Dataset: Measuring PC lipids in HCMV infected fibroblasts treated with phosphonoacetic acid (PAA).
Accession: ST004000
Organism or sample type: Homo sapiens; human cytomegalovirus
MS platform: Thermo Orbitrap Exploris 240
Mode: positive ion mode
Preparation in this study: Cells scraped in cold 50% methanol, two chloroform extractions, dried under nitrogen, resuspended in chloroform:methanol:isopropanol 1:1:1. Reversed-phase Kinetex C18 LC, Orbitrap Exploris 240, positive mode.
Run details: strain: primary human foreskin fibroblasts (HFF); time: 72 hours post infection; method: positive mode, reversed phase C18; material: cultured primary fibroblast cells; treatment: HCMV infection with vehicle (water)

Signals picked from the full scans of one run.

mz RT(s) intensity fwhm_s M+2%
713.4899 452 8.5e5 6 -
744.5538 453 5.7e7 7 -
1520.1624 453 2.3e7 8 47
1504.1292 453 5.9e6 6 61
798.5399 453 4.4e6 9 26
1526.1152 453 2.2e6 4 -
847.6903 453 1.1e6 7 -
783.6367 453 9.6e5 10 -
792.5537 454 1.0e7 5 -
766.5360 454 3.7e6 8 -
1542.1475 454 2.0e6 9 -
824.6157 454 2.0e6 10 -
706.5737 454 1.7e6 11 -
768.5893 455 1.4e7 12 -
748.5853 455 9.0e6 10 -
792.5898 455 6.6e6 11 -
540.5346 455 4.3e6 5 -
804.6222 455 2.6e6 10 -
739.5463 455 1.5e6 10 -
1528.1257 456 4.3e6 8 59
818.6067 456 3.7e6 10 -
1570.1751 456 2.1e6 9 -
1513.1037 456 1.5e6 5 -
746.5972 456 1.3e6 12 -
768.5535 457 5.7e7 6 -
1546.1784 457 8.9e6 7 61
1554.1445 457 2.3e6 7 -
1550.1150 457 1.6e6 6 -
1536.1016 457 1.4e6 7 70
1568.1623 457 9.7e5 13 -
790.5333 458 3.9e6 6 -
504.3081 458 1.6e6 8 -
785.0849 458 9.9e5 8 -
786.6004 459 3.8e8 10 13
835.6037 459 3.7e6 22 -
480.3085 459 2.5e6 7 -
1571.1815 459 2.0e6 13 -
1576.1297 459 1.5e6 5 -
842.5900 459 1.4e6 14 -
750.5975 459 1.4e6 12 -
796.0772 459 8.4e5 9 -
268.2998 460 7.4e6 4 -
1572.1935 460 3.3e6 8 52
1569.1649 460 9.0e5 16 -
794.6052 460 1.9e7 11 -
798.6010 460 5.1e6 21 -
824.5567 460 2.5e6 12 -
563.4667 460 1.2e6 4 -
1597.1981 460 8.9e5 8 -
794.5688 461 5.4e6 11 -
832.5833 461 2.3e6 13 -
1108.7712 461 2.0e6 5 -
944.5566 461 1.6e6 10 -
830.6380 461 1.3e6 10 -
1130.7538 461 1.2e6 4 -
810.6005 462 4.1e7 18 -
537.5351 462 2.8e7 5 9
596.6085 462 5.0e6 5 -
732.5895 462 2.5e6 13 17
748.5252 462 1.9e6 6 -
638.6556 463 2.3e7 5 9
624.6400 463 1.6e7 6 9
726.5431 463 1.2e7 6 -
610.1840 463 4.2e6 4 38
610.6242 463 4.0e6 5 -
790.6115 463 1.5e6 10 -
860.6161 463 1.4e6 10 -
702.5430 464 2.1e7 6 11
1134.7865 464 7.5e6 5 24
1156.7683 464 6.9e6 5 26
1173.7454 464 1.0e6 4 -
1512.1342 464 9.1e5 6 -
724.5250 465 2.9e6 7 -
824.6160 466 2.0e6 14 -
1194.8168 467 2.1e6 5 -
774.6007 468 2.0e7 13 21
836.6162 468 9.4e6 17 -
502.2926 468 2.0e6 6 -
782.6500 468 1.4e6 8 -
720.5548 468 1.0e6 6 -
804.6329 469 1.1e6 6 -
728.5588 470 8.0e6 7 14
794.5694 470 4.3e6 6 -
776.5599 470 3.5e6 7 -
750.5374 470 8.6e5 7 -
759.6366 471 2.5e6 10 -
740.5586 471 1.5e6 6 -
774.5407 472 2.4e6 11 -
752.5589 473 1.5e7 12 -
1361.8648 473 2.1e6 5 38
1339.8822 473 9.0e5 5 -
758.6050 473 8.5e5 17 -
770.5693 474 2.5e7 6 -
744.5902 474 1.2e7 11 -
720.5901 474 1.1e7 12 10
548.5397 474 3.8e6 5 -
566.5506 474 3.6e6 5 -
792.5513 474 3.2e6 6 -
946.7188 474 1.5e6 4 -
667.6709 474 1.1e6 5 -
